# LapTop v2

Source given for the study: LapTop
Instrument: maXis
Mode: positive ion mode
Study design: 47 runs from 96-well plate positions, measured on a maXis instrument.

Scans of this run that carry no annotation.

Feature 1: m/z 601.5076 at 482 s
{129.9861, 82}
{164.1150, 88}
{167.1039, 82}
{226.8931, 75}
{226.9481, 82}
{266.0645, 91}
{321.1646, 101}
{328.1712, 75}
{331.1572, 82}
{331.9103, 73}
{333.1691, 144}
{343.1843, 173}
{344.1983, 94}
{345.2034, 999}
{346.2089, 261}
{365.1442, 180}
{476.2413, 78}
{531.2013, 75}
{533.3845, 183}
{534.3856, 100}
{568.3809, 79}
{599.4266, 233}

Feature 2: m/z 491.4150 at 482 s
{79.9111, 155}
{95.0536, 135}
{97.0630, 155}
{129.0741, 131}
{133.1084, 135}
{151.0950, 155}
{151.1182, 227}
{163.1229, 155}
{175.0282, 199}
{209.1156, 163}
{222.9149, 175}
{235.1303, 999}
{235.2661, 123}
{236.1178, 171}
{236.1380, 207}
{355.9326, 127}
{391.2293, 131}
{432.7369, 159}
{445.2610, 131}
{447.3447, 127}
{489.2656, 199}
{489.3480, 215}

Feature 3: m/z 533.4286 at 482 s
{86.8904, 649}
{155.9674, 584}
{157.0146, 584}
{157.1069, 584}
{182.8913, 636}
{193.0820, 571}
{228.9887, 688}
{235.1289, 597}
{249.1084, 947}
{251.1306, 701}
{256.9196, 818}
{261.1506, 999}
{276.1318, 610}
{292.1531, 688}
{319.1632, 714}
{329.7329, 740}
{346.8819, 636}
{371.3387, 662}
{413.9782, 649}
{449.2873, 960}
{451.1507, 584}
{531.3820, 999}

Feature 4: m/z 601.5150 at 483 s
{109.0657, 223}
{123.1301, 285}
{159.0821, 245}
{193.1179, 267}
{291.2226, 219}
{319.1544, 346}
{320.1444, 254}
{321.6727, 219}
{332.2292, 276}
{333.1631, 785}
{343.1865, 315}
{345.2057, 745}
{346.2080, 346}
{357.2640, 245}
{408.1845, 237}
{525.3594, 241}
{533.3868, 259}
{534.3748, 491}
{539.6771, 254}
{599.4457, 999}
{599.5975, 250}
{599.9537, 263}

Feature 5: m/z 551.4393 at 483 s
{70.0613, 300}
{104.9905, 314}
{105.0700, 279}
{121.0690, 370}
{125.9350, 314}
{135.0079, 328}
{160.1272, 314}
{215.0816, 307}
{218.1693, 307}
{226.9470, 300}
{229.1542, 286}
{239.1233, 873}
{240.1328, 279}
{268.1184, 349}
{278.1449, 363}
{296.1605, 293}
{387.3216, 377}
{414.3950, 321}
{478.3353, 293}
{503.3172, 377}
{548.3997, 433}
{549.4095, 999}

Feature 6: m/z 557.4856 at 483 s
{125.0640, 393}
{158.9604, 376}
{167.1065, 393}
{216.9262, 521}
{217.0927, 410}
{225.8609, 444}
{258.2121, 401}
{301.1422, 999}
{301.7545, 436}
{303.1591, 906}
{304.1593, 376}
{305.1725, 538}
{317.1798, 376}
{317.2019, 461}
{319.1821, 367}
{333.1976, 393}
{457.3369, 393}
{477.3642, 393}
{488.3994, 436}
{491.3527, 615}
{534.5385, 436}
{555.4135, 598}

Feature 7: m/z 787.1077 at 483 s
{134.1060, 306}
{161.0949, 275}
{173.8569, 280}
{185.9157, 296}
{226.9498, 438}
{247.0993, 280}
{279.1174, 255}
{289.8363, 265}
{361.2496, 255}
{365.1348, 382}
{366.1302, 336}
{419.2710, 255}
{461.3430, 306}
{487.2970, 255}
{513.3376, 352}
{624.5959, 296}
{720.5228, 275}
{779.6913, 270}
{783.5252, 270}
{784.5439, 622}
{785.0693, 413}
{785.5538, 999}

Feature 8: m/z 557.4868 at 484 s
{109.1070, 199}
{119.1009, 236}
{147.9977, 236}
{151.1447, 217}
{158.1225, 213}
{170.1090, 190}
{172.1197, 241}
{217.1301, 213}
{226.9541, 213}
{271.1478, 208}
{275.1201, 194}
{279.1514, 231}
{291.1471, 199}
{301.1399, 999}
{302.1446, 342}
{303.1566, 388}
{306.1949, 217}
{317.1649, 199}
{395.3452, 203}
{415.2403, 287}
{517.6206, 208}
{555.4079, 213}

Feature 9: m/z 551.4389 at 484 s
{105.0269, 266}
{108.0998, 326}
{125.0992, 266}
{133.1035, 306}
{135.0769, 260}
{151.1520, 293}
{162.1005, 340}
{233.1200, 280}
{239.1233, 999}
{240.1299, 460}
{251.1285, 346}
{277.2295, 260}
{279.8114, 266}
{295.1536, 420}
{413.2692, 306}
{415.2886, 273}
{483.1867, 326}
{501.7199, 273}
{502.3125, 293}
{548.3795, 393}
{549.4036, 946}
{549.4519, 473}

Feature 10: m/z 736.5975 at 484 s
{131.0922, 464}
{185.0388, 901}
{223.1310, 482}
{233.1139, 500}
{278.2436, 491}
{320.2531, 999}
{337.8737, 491}
{353.2056, 500}
{365.1330, 678}
{441.2197, 633}
{469.2811, 829}
{482.2990, 812}
{493.3906, 464}
{556.4678, 767}
{557.4760, 526}
{569.4891, 455}
{605.2742, 455}
{675.4767, 571}
{703.5311, 544}
{732.5086, 892}
{732.5605, 544}
{733.5187, 981}

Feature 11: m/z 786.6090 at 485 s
{179.1851, 324}
{184.0733, 306}
{221.2281, 301}
{243.0331, 306}
{291.1369, 335}
{297.2592, 324}
{365.1374, 806}
{380.2422, 312}
{401.2220, 329}
{463.2416, 301}
{485.2818, 539}
{503.2885, 369}
{529.3131, 363}
{552.5336, 295}
{611.4202, 329}
{649.4316, 324}
{783.2131, 545}
{783.5416, 999}
{783.5822, 874}
{784.2253, 312}
{784.5328, 715}
{784.5865, 494}

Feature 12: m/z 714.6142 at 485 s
{121.1053, 43}
{136.1235, 44}
{219.2156, 43}
{226.9494, 41}
{237.2196, 41}
{245.2236, 119}
{250.2547, 83}
{262.2532, 999}
{263.2534, 236}
{280.2595, 142}
{415.2808, 64}
{431.2042, 55}
{461.2567, 49}
{516.4800, 146}
{517.4821, 67}
{518.5030, 75}
{534.4874, 84}
{561.4197, 53}
{603.3856, 41}
{645.4717, 39}
{711.4506, 39}
{711.5176, 47}

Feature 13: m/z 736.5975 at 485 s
{174.1027, 464}
{211.0936, 526}
{215.1127, 508}
{233.0782, 624}
{236.0954, 526}
{249.1416, 491}
{435.8888, 473}
{474.3751, 544}
{477.2683, 642}
{482.3004, 802}
{485.2791, 937}
{552.4253, 598}
{563.4398, 562}
{575.4779, 785}
{601.3862, 473}
{624.4143, 508}
{664.4401, 526}
{664.4683, 642}
{673.8695, 473}
{717.4898, 535}
{733.5028, 918}
{734.4821, 999}

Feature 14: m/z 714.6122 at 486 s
{109.1007, 76}
{151.1543, 61}
{211.0978, 63}
{226.9502, 73}
{250.2520, 145}
{262.2529, 999}
{263.2553, 104}
{264.2542, 75}
{272.2565, 97}
{280.2611, 178}
{385.1960, 83}
{389.2376, 83}
{401.2243, 77}
{431.2815, 74}
{432.1998, 71}
{504.4677, 115}
{516.4762, 184}
{517.4769, 72}
{519.5128, 61}
{534.4893, 110}
{711.5359, 81}
{712.5220, 90}

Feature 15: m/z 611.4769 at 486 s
{178.0925, 187}
{231.1927, 179}
{269.1374, 179}
{307.1626, 195}
{333.1662, 328}
{341.2039, 187}
{359.1943, 275}
{408.9464, 183}
{441.3110, 183}
{465.3749, 191}
{481.3781, 206}
{504.2077, 191}
{603.7578, 237}
{608.0505, 198}
{608.4149, 309}
{608.4518, 545}
{608.7485, 816}
{609.0807, 904}
{609.4280, 999}
{609.7543, 553}
{609.8976, 465}
{609.9546, 206}

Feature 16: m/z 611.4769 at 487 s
{113.1547, 139}
{198.1625, 127}
{226.9701, 127}
{269.1962, 120}
{283.2912, 118}
{317.1662, 289}
{323.1592, 120}
{359.1818, 150}
{359.2176, 183}
{411.3750, 150}
{477.3380, 141}
{531.3825, 116}
{542.3971, 143}
{560.3149, 130}
{588.3585, 125}
{608.4524, 278}
{608.7476, 814}
{609.0834, 999}
{609.1517, 120}
{609.4225, 708}
{609.6635, 139}
{609.7535, 384}

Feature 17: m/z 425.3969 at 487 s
{52.0085, 649}
{90.8756, 999}
{93.0725, 683}
{93.0879, 832}
{95.0825, 649}
{105.0706, 666}
{116.0198, 716}
{119.0902, 799}
{145.1020, 949}
{149.0904, 649}
{161.1170, 799}
{163.1096, 766}
{173.1306, 666}
{195.1647, 816}
{216.0763, 699}
{229.2075, 982}
{245.2170, 649}
{267.2158, 716}
{273.2505, 799}
{320.1788, 766}
{335.8550, 699}
{353.9306, 799}

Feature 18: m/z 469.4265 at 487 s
{145.0921, 803}
{158.9611, 696}
{164.1423, 731}
{197.9778, 767}
{212.9977, 607}
{213.0180, 357}
{228.1700, 642}
{246.2613, 571}
{259.2791, 785}
{265.9629, 713}
{270.2445, 749}
{301.2251, 607}
{398.2603, 375}
{406.4331, 785}
{411.4718, 624}
{413.1799, 767}
{420.2104, 553}
{429.3210, 999}
{440.2799, 588}
{454.7250, 678}
{467.3882, 482}

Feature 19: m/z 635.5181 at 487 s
{99.9917, 179}
{107.0849, 142}
{108.0501, 168}
{135.1230, 165}
{145.0968, 162}
{159.1743, 157}
{187.1426, 185}
{203.1709, 168}
{211.0921, 444}
{212.0944, 142}
{226.9500, 285}
{231.1776, 145}
{266.1705, 162}
{267.1544, 145}
{333.2275, 191}
{351.2184, 182}
{376.2120, 174}
{377.2260, 213}
{391.3072, 171}
{618.4590, 202}
{632.4536, 270}
{633.4349, 999}

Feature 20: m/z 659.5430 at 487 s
{197.1363, 55}
{219.2271, 52}
{233.0702, 120}
{233.1083, 63}
{234.0771, 53}
{247.1310, 125}
{262.1113, 60}
{265.1398, 82}
{374.2090, 52}
{377.1931, 102}
{378.1916, 53}
{383.2175, 68}
{385.2345, 61}
{401.2286, 726}
{402.2278, 151}
{403.2429, 999}
{404.2489, 225}
{405.2646, 134}
{406.2154, 77}
{419.9007, 52}
{438.7916, 74}
{657.4630, 371}

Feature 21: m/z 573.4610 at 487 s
{105.0675, 83}
{109.1068, 90}
{116.0626, 80}
{134.9774, 75}
{164.8360, 78}
{235.1371, 92}
{291.1593, 90}
{293.1230, 77}
{295.1472, 78}
{299.1682, 88}
{304.8945, 95}
{313.0245, 92}
{315.1590, 213}
{317.1728, 999}
{317.2234, 117}
{318.1758, 293}
{319.1823, 173}
{329.2371, 90}
{465.3021, 85}
{551.0475, 180}
{571.4177, 253}
{571.4534, 132}

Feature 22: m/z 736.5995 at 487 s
{135.1345, 347}
{198.9751, 317}
{224.1211, 377}
{225.0747, 311}
{226.9581, 311}
{249.1124, 329}
{251.1251, 311}
{307.1905, 317}
{321.2578, 377}
{361.2444, 311}
{395.3014, 329}
{439.2728, 341}
{482.3082, 371}
{483.2650, 407}
{485.2756, 413}
{486.2860, 323}
{518.8152, 317}
{704.9764, 491}
{732.5807, 323}
{733.5090, 999}
{734.1316, 311}
{734.5027, 670}

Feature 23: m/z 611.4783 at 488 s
{608.4507, 310}
{608.7458, 999}
{609.0900, 580}
{609.4184, 585}
{609.7546, 625}

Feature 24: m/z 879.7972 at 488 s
{207.1377, 90}
{226.9561, 49}
{265.9524, 40}
{268.2086, 41}
{330.2519, 43}
{450.6846, 47}
{451.3540, 999}
{452.3594, 242}
{453.3590, 60}
{455.2159, 48}
{469.3646, 155}
{470.3645, 63}
{559.3835, 43}
{573.4010, 41}
{607.3804, 43}
{627.3848, 54}
{808.6114, 43}
{809.5896, 46}
{876.2456, 55}
{876.6085, 43}
{877.4166, 51}
{877.6030, 61}

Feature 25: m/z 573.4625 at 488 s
{163.0005, 28}
{167.1110, 45}
{180.8954, 28}
{181.0452, 40}
{214.1835, 28}
{219.0982, 30}
{233.1270, 29}
{287.1198, 27}
{315.1560, 58}
{317.1723, 999}
{318.1731, 231}
{319.1848, 131}
{320.1952, 39}
{337.1501, 29}
{345.1905, 28}
{361.2181, 28}
{459.3292, 27}
{461.3216, 29}
{503.3645, 32}
{504.8736, 40}
{571.4037, 66}
{571.4373, 90}

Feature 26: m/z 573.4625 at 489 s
{307.1884, 23}
{315.1539, 54}
{317.1723, 999}
{318.1766, 223}
{319.1782, 34}
{571.3984, 40}

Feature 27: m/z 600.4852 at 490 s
{173.1537, 360}
{174.1527, 167}
{175.0145, 79}
{214.1515, 100}
{226.9469, 95}
{226.9672, 110}
{243.1787, 107}
{315.1571, 120}
{317.1707, 574}
{317.2052, 112}
{318.1715, 114}
{321.2081, 80}
{345.2036, 999}
{345.2447, 130}
{346.2073, 143}
{487.3153, 102}
{488.3494, 98}
{496.0301, 81}
{535.3925, 107}
{543.3911, 81}
{597.4368, 104}
{597.4866, 90}

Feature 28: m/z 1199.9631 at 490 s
{86.9884, 526}
{163.1046, 418}
{191.1024, 517}
{207.0584, 399}
{226.9547, 999}
{318.1717, 409}
{328.2638, 536}
{362.9133, 445}
{401.9391, 735}
{404.2514, 409}
{503.2219, 463}
{579.3018, 526}
{591.2952, 418}
{605.4990, 418}
{615.3891, 463}
{617.4528, 500}
{649.4819, 690}
{673.4623, 445}
{681.3499, 490}
{702.4394, 409}
{929.6484, 409}
{935.7458, 463}

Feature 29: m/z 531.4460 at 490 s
{105.0676, 92}
{119.0857, 90}
{137.1276, 111}
{176.0499, 88}
{195.1703, 121}
{226.9642, 86}
{233.1179, 480}
{249.1470, 146}
{251.1284, 88}
{261.1464, 999}
{261.2043, 98}
{262.1514, 119}
{275.1610, 580}
{276.1631, 242}
{277.1383, 129}
{277.2029, 94}
{292.7847, 86}
{446.2839, 90}
{464.1149, 107}
{485.3527, 100}
{487.3963, 105}
{529.3847, 224}

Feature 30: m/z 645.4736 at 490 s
{174.1238, 50}
{214.2534, 64}
{249.1053, 49}
{288.2801, 50}
{292.1963, 53}
{337.2670, 48}
{347.2202, 54}
{361.1972, 101}
{389.2325, 89}
{391.2099, 66}
{574.4333, 74}
{579.4367, 56}
{610.7313, 53}
{611.4228, 999}
{611.6900, 49}
{611.9277, 719}
{612.4248, 270}
{612.9313, 88}
{619.4210, 50}
{642.4419, 66}
{643.4518, 354}
{645.4695, 501}

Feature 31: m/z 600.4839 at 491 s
{158.9587, 66}
{173.1536, 166}
{197.0696, 57}
{231.1925, 90}
{238.7460, 55}
{244.1316, 58}
{261.1396, 90}
{299.1593, 135}
{317.1723, 999}
{318.1774, 138}
{319.1784, 70}
{320.1220, 64}
{343.2164, 64}
{345.2047, 550}
{346.2061, 133}
{369.2656, 74}
{485.3423, 66}
{488.3582, 60}
{531.3976, 105}
{587.8477, 57}
{597.4072, 116}
{598.4978, 74}

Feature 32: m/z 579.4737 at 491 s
{158.9737, 243}
{171.1141, 259}
{171.7963, 238}
{203.0689, 264}
{212.0962, 248}
{219.0153, 296}
{275.1648, 301}
{278.1306, 407}
{290.1909, 254}
{293.1427, 312}
{307.1914, 396}
{309.1875, 254}
{317.1832, 243}
{318.1744, 407}
{319.1789, 349}
{319.1849, 423}
{320.1817, 645}
{384.3598, 264}
{393.3351, 259}
{576.4532, 243}
{577.4082, 999}
{577.4562, 502}

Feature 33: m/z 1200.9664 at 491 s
{158.9596, 310}
{168.8352, 331}
{173.8930, 358}
{226.9545, 999}
{290.9976, 351}
{291.1537, 338}
{317.1685, 696}
{362.9335, 379}
{459.2355, 317}
{463.2542, 365}
{487.2953, 324}
{573.4371, 338}
{574.3920, 386}
{587.3945, 310}
{609.4150, 331}
{613.3732, 324}
{631.4459, 310}
{636.3774, 310}
{637.4363, 393}
{648.4724, 400}
{671.4564, 317}
{1198.7627, 592}

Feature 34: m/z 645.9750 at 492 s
{145.1065, 65}
{174.9514, 63}
{211.1001, 99}
{318.1610, 95}
{318.2143, 63}
{319.1947, 98}
{331.1905, 79}
{361.1985, 182}
{389.2356, 192}
{390.2688, 69}
{391.2442, 70}
{572.4016, 65}
{575.4219, 74}
{610.8984, 68}
{611.4212, 639}
{611.9208, 999}
{612.2571, 78}
{612.4266, 246}
{612.9271, 149}
{621.4271, 76}
{643.4573, 451}
{644.4615, 204}

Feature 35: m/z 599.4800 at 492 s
{129.9881, 45}
{174.7832, 58}
{192.0742, 53}
{226.9544, 63}
{299.1735, 56}
{300.1152, 44}
{311.2296, 43}
{315.1590, 48}
{317.1717, 999}
{318.1720, 214}
{330.2233, 47}
{341.1725, 46}
{345.2062, 88}
{346.2082, 64}
{347.2176, 44}
{470.9475, 43}
{485.3442, 42}
{533.4250, 46}
{573.9016, 53}
{596.4032, 128}
{596.9005, 73}
{597.4111, 70}

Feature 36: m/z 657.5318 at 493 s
{157.1114, 92}
{213.1750, 101}
{235.1008, 89}
{256.0622, 109}
{261.1437, 130}
{321.1549, 96}
{349.1439, 92}
{356.9551, 124}
{363.2167, 92}
{383.2163, 99}
{399.2163, 261}
{401.2310, 999}
{401.9480, 97}
{402.2400, 210}
{403.2438, 228}
{405.2228, 99}
{469.3522, 117}
{482.7499, 87}
{496.8324, 102}
{654.9774, 97}
{655.4495, 154}
{655.5076, 230}

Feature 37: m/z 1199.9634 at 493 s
{226.9514, 705}
{273.1621, 599}
{280.1276, 658}
{301.3635, 682}
{309.1738, 611}
{357.2858, 705}
{393.1776, 553}
{469.9167, 847}
{493.2706, 999}
{502.7272, 611}
{548.3814, 553}
{550.9689, 635}
{595.3644, 576}
{625.3499, 576}
{649.4470, 564}
{659.4278, 564}
{675.4854, 894}
{694.4151, 670}
{881.6290, 646}
{1046.7574, 564}
{1165.8290, 646}
{1197.8444, 670}

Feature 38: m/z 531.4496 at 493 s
{65.0107, 26}
{88.0993, 27}
{105.0637, 31}
{107.0810, 33}
{115.0198, 28}
{121.1060, 36}
{153.0947, 28}
{164.1223, 34}
{173.1336, 29}
{196.9889, 27}
{240.9206, 45}
{244.9187, 29}
{261.1477, 151}
{262.1483, 32}
{263.1537, 63}
{275.1611, 999}
{276.1654, 243}
{277.1304, 29}
{277.1712, 54}
{303.1615, 38}
{528.4217, 31}
{529.3918, 75}

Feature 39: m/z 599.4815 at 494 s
{95.0864, 32}
{111.0893, 40}
{138.1122, 36}
{167.1200, 40}
{195.1151, 36}
{226.9496, 50}
{299.1610, 50}
{315.1616, 60}
{317.1721, 999}
{318.1754, 115}
{319.1815, 101}
{341.1764, 40}
{343.1909, 76}
{343.2464, 49}
{344.1855, 33}
{347.2128, 40}
{426.2700, 36}
{553.1700, 33}
{563.4081, 36}
{596.4082, 124}
{596.9036, 52}
{597.4095, 150}

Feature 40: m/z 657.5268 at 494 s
{121.0666, 106}
{211.0957, 262}
{223.1639, 118}
{233.0708, 210}
{235.0918, 172}
{261.1475, 208}
{267.1192, 110}
{305.1709, 106}
{317.1683, 142}
{327.2203, 106}
{343.2096, 136}
{347.2188, 106}
{385.2271, 128}
{399.2178, 118}
{401.2290, 999}
{402.2335, 647}
{403.2406, 160}
{411.3637, 236}
{469.3716, 132}
{587.4342, 134}
{653.9924, 112}
{655.4562, 220}

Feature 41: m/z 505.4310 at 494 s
{101.0571, 864}
{121.1060, 661}
{184.8989, 999}
{186.8819, 824}
{189.0930, 554}
{197.9670, 675}
{205.1488, 513}
{215.1015, 527}
{233.1127, 621}
{249.1442, 634}
{250.1622, 445}
{252.8902, 459}
{267.1452, 661}
{307.2748, 445}
{348.2529, 594}
{388.7231, 486}
{389.2683, 459}
{461.3266, 500}
{487.3970, 567}
{502.3856, 540}
{503.3773, 864}
{503.4258, 824}

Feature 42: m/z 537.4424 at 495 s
{103.0573, 184}
{109.0614, 174}
{111.9522, 149}
{117.0696, 170}
{129.9903, 202}
{180.9703, 142}
{251.1158, 156}
{265.9793, 166}
{276.1610, 170}
{307.3128, 163}
{316.6767, 145}
{349.7496, 205}
{369.2025, 174}
{471.3420, 163}
{471.3779, 184}
{475.2682, 166}
{523.3685, 142}
{523.4095, 135}
{534.3927, 138}
{535.2542, 174}
{535.3967, 999}
{535.4889, 163}

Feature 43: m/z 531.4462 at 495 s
{130.0039, 95}
{132.0845, 70}
{159.1192, 70}
{175.0303, 67}
{235.1220, 82}
{236.2791, 78}
{251.1221, 76}
{261.1543, 85}
{264.1488, 67}
{265.3181, 92}
{275.1629, 999}
{276.1633, 375}
{337.2269, 76}
{347.2216, 68}
{367.3210, 70}
{416.2741, 87}
{443.3650, 81}
{449.0609, 68}
{485.3571, 73}
{528.4288, 93}
{529.3936, 130}
{529.4481, 74}

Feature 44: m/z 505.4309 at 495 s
{127.1089, 494}
{140.1551, 546}
{163.0361, 453}
{184.8865, 618}
{192.1017, 340}
{209.1209, 474}
{217.1184, 391}
{242.2215, 319}
{249.1416, 690}
{295.2192, 649}
{384.8782, 319}
{422.3004, 422}
{436.8613, 319}
{445.2512, 381}
{464.4407, 515}
{468.3444, 494}
{486.2206, 391}
{502.3926, 360}
{503.2933, 402}
{503.3380, 340}
{503.3750, 360}
{503.4036, 999}

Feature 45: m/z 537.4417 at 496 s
{111.0911, 208}
{133.1016, 218}
{158.9638, 247}
{168.0710, 292}
{184.8859, 198}
{197.9776, 247}
{198.9803, 218}
{198.9913, 198}
{255.1588, 218}
{267.1672, 218}
{281.1163, 218}
{325.8072, 227}
{379.2417, 218}
{441.2156, 242}
{451.0261, 272}
{497.2755, 509}
{497.3634, 237}
{498.2921, 292}
{499.2924, 336}
{534.3889, 232}
{535.3986, 999}
{535.9299, 381}

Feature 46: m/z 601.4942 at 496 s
{108.1161, 25}
{138.8865, 24}
{139.1139, 27}
{153.0918, 27}
{154.0899, 23}
{158.9610, 24}
{204.0986, 25}
{216.9042, 23}
{233.1196, 26}
{259.1832, 25}
{261.1441, 41}
{317.1721, 999}
{318.1735, 151}
{319.1252, 24}
{319.1833, 53}
{345.2027, 205}
{347.2191, 107}
{347.2536, 26}
{348.2197, 28}
{487.3210, 30}
{537.3916, 34}
{599.4250, 249}

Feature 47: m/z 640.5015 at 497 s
{134.0524, 398}
{209.0764, 539}
{225.0715, 343}
{225.1044, 337}
{227.0828, 405}
{233.0740, 496}
{330.2407, 349}
{360.2998, 368}
{383.2253, 448}
{383.8445, 349}
{385.2279, 999}
{393.1887, 343}
{411.3974, 472}
{493.3094, 349}
{569.3173, 343}
{573.4128, 582}
{576.4268, 355}
{623.5150, 405}
{637.4491, 466}
{637.5588, 478}
{638.4066, 484}
{638.4506, 778}

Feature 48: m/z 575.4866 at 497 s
{123.0832, 55}
{159.1089, 48}
{168.9435, 46}
{190.0563, 56}
{209.1091, 46}
{240.9527, 53}
{251.1312, 47}
{265.1169, 47}
{291.1682, 50}
{301.1731, 70}
{303.1606, 63}
{307.1903, 56}
{311.6852, 65}
{315.1740, 52}
{317.1726, 999}
{317.2533, 52}
{318.1714, 185}
{319.1855, 369}
{320.1878, 92}
{321.2047, 46}
{571.8586, 49}
{573.4079, 354}

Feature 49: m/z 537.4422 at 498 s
{128.9494, 135}
{129.9970, 158}
{147.0846, 135}
{147.9517, 127}
{158.9061, 132}
{197.9790, 132}
{215.7813, 135}
{259.1292, 129}
{279.1630, 146}
{279.2494, 149}
{326.9105, 149}
{369.2042, 144}
{378.3753, 138}
{441.2180, 152}
{442.2226, 169}
{449.6678, 132}
{476.3699, 132}
{497.2821, 270}
{498.2795, 172}
{499.3929, 135}
{535.3057, 129}
{535.4000, 999}

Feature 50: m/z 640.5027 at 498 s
{209.0825, 702}
{211.0907, 391}
{226.9452, 550}
{234.1517, 427}
{319.6526, 406}
{361.2043, 630}
{370.8662, 413}
{385.2076, 478}
{411.3753, 601}
{413.2529, 398}
{486.7292, 391}
{495.3262, 391}
{536.0135, 557}
{537.3936, 999}
{604.3595, 478}
{617.4282, 550}
{637.4611, 456}
{637.9473, 391}
{638.4431, 883}
{638.4818, 912}
{638.5380, 391}
{638.9344, 586}

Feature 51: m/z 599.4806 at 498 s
{226.9484, 55}
{236.8020, 37}
{241.9058, 36}
{247.1016, 35}
{307.1942, 46}
{309.1386, 43}
{312.7538, 36}
{315.1602, 100}
{316.1694, 50}
{317.1350, 79}
{317.1718, 999}
{318.1327, 40}
{318.1734, 196}
{319.1880, 52}
{343.1882, 54}
{345.2031, 125}
{346.2041, 53}
{347.2166, 51}
{596.4534, 44}
{596.9128, 37}
{597.1363, 44}
{597.4218, 67}

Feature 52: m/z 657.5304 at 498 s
{102.9503, 89}
{105.0900, 97}
{107.0520, 91}
{125.1458, 101}
{137.1299, 89}
{157.0764, 91}
{161.1449, 96}
{247.1279, 106}
{261.1469, 148}
{267.2683, 92}
{289.1383, 86}
{399.2101, 240}
{400.2190, 170}
{401.2283, 999}
{401.2758, 156}
{402.2333, 287}
{403.2121, 168}
{403.2445, 230}
{519.3926, 171}
{524.8344, 87}
{617.4402, 87}
{655.4510, 180}

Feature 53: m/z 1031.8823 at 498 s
{150.9955, 99}
{158.9654, 101}
{226.9485, 214}
{233.1146, 999}
{235.1282, 99}
{265.9584, 119}
{377.1810, 139}
{430.9172, 106}
{516.3725, 130}
{517.3867, 765}
{518.3906, 300}
{519.4100, 473}
{520.4061, 121}
{520.5063, 124}
{535.3920, 184}
{537.3944, 425}
{538.3843, 104}
{538.4184, 117}
{631.4209, 128}
{718.4995, 128}
{1027.6704, 133}
{1029.7229, 211}

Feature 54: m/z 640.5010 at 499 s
{130.9922, 136}
{155.1090, 155}
{209.0747, 210}
{265.9700, 190}
{385.2348, 999}
{386.2314, 180}
{474.3113, 136}
{537.3810, 143}
{573.3992, 136}
{577.4327, 155}
{608.4199, 148}
{632.9919, 136}
{637.1813, 146}
{637.4458, 340}
{637.5259, 173}
{637.9519, 146}
{638.0525, 146}
{638.4412, 343}
{638.5494, 210}
{638.6648, 183}
{638.8521, 143}
{638.9334, 133}

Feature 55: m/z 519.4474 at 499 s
{70.9177, 41}
{73.0128, 51}
{105.0698, 56}
{137.8857, 43}
{139.0768, 51}
{159.1144, 46}
{203.1893, 43}
{207.1331, 48}
{217.0806, 37}
{233.1151, 999}
{234.1178, 166}
{235.1312, 505}
{236.1351, 108}
{237.1299, 55}
{251.1319, 39}
{261.1431, 43}
{263.1302, 39}
{377.1815, 41}
{407.2384, 44}
{516.3716, 56}
{517.3880, 244}
{517.4695, 46}

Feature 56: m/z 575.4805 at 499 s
{141.0867, 42}
{203.1458, 58}
{226.9526, 45}
{236.0960, 43}
{277.1404, 46}
{281.9980, 59}
{301.1828, 56}
{305.1800, 45}
{317.1758, 138}
{317.2329, 63}
{318.1750, 105}
{319.1877, 999}
{320.1923, 287}
{321.1949, 77}
{458.2907, 44}
{505.3949, 54}
{517.3878, 48}
{557.3920, 43}
{572.4072, 66}
{572.8831, 46}
{573.4160, 164}
{573.4914, 50}

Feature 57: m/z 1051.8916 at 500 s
{151.1127, 30}
{160.0036, 30}
{175.1095, 31}
{201.0567, 35}
{209.1212, 31}
{236.8728, 30}
{265.9624, 52}
{317.1784, 50}
{453.2430, 31}
{487.2741, 30}
{495.1057, 31}
{535.3873, 69}
{536.4084, 32}
{537.3948, 999}
{538.3960, 444}
{539.3036, 30}
{539.3921, 183}
{575.4130, 46}
{589.4407, 32}
{920.0948, 41}
{1048.7727, 52}
{1049.6934, 33}

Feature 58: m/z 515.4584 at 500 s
{115.0193, 42}
{128.0569, 37}
{134.1104, 44}
{150.9200, 35}
{179.8648, 36}
{205.1261, 39}
{233.1147, 999}
{234.1164, 96}
{234.1476, 42}
{235.1306, 112}
{259.1231, 35}
{261.1505, 33}
{261.1726, 59}
{262.1650, 39}
{407.2040, 43}
{419.2336, 35}
{431.3556, 37}
{484.0706, 56}
{501.2217, 36}
{501.3553, 74}
{513.3788, 34}
{513.4267, 35}

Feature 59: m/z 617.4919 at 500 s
{109.1072, 89}
{177.1681, 80}
{192.1021, 133}
{215.1309, 89}
{215.2622, 86}
{226.9498, 80}
{233.1143, 114}
{240.9628, 226}
{242.9520, 139}
{261.1471, 167}
{315.1517, 89}
{331.1499, 127}
{332.1563, 96}
{333.1654, 999}
{334.1726, 298}
{359.1854, 122}
{527.4176, 129}
{580.3325, 93}
{603.9355, 84}
{614.8973, 90}
{615.4268, 345}
{615.5793, 86}

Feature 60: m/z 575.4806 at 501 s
{60.0150, 61}
{107.0839, 62}
{113.0936, 55}
{168.9338, 57}
{172.0913, 83}
{259.1744, 59}
{293.1758, 61}
{298.8870, 74}
{317.1736, 286}
{319.1344, 62}
{319.1888, 999}
{320.1925, 132}
{333.1682, 59}
{333.2118, 77}
{339.1658, 62}
{403.3013, 74}
{487.3184, 55}
{506.3836, 66}
{551.3853, 60}
{551.4647, 77}
{572.4363, 85}
{573.4137, 270}

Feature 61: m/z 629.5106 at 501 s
{115.1122, 272}
{153.1292, 198}
{173.1533, 561}
{185.1331, 237}
{211.0987, 198}
{214.1586, 600}
{243.1761, 212}
{331.1984, 222}
{345.1985, 734}
{347.2216, 455}
{347.2713, 233}
{371.2400, 357}
{375.2160, 353}
{377.2307, 191}
{377.2679, 258}
{429.2959, 286}
{561.4191, 212}
{594.4098, 194}
{619.4374, 300}
{625.9218, 279}
{626.4347, 956}
{627.4516, 999}

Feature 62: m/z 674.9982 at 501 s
{223.0935, 117}
{226.9504, 117}
{315.1646, 74}
{317.1711, 104}
{347.1890, 61}
{391.2550, 91}
{393.2607, 71}
{403.2416, 61}
{404.2396, 76}
{417.2246, 92}
{419.2258, 110}
{431.3562, 74}
{535.3951, 76}
{538.4017, 90}
{640.4480, 999}
{640.9504, 727}
{641.4485, 275}
{641.9515, 188}
{671.4808, 178}
{672.4666, 90}
{672.4825, 61}
{673.4693, 505}

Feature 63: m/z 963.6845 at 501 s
{158.9623, 289}
{185.1381, 300}
{233.0749, 415}
{265.9592, 284}
{305.7015, 289}
{347.0927, 394}
{365.1110, 363}
{405.1382, 563}
{463.0114, 279}
{469.9347, 415}
{501.3378, 284}
{521.3160, 373}
{537.3856, 600}
{605.3781, 426}
{618.4424, 316}
{683.3665, 947}
{684.3777, 457}
{849.6111, 310}
{959.6829, 999}
{960.6382, 557}
{961.6505, 884}
{961.7628, 326}
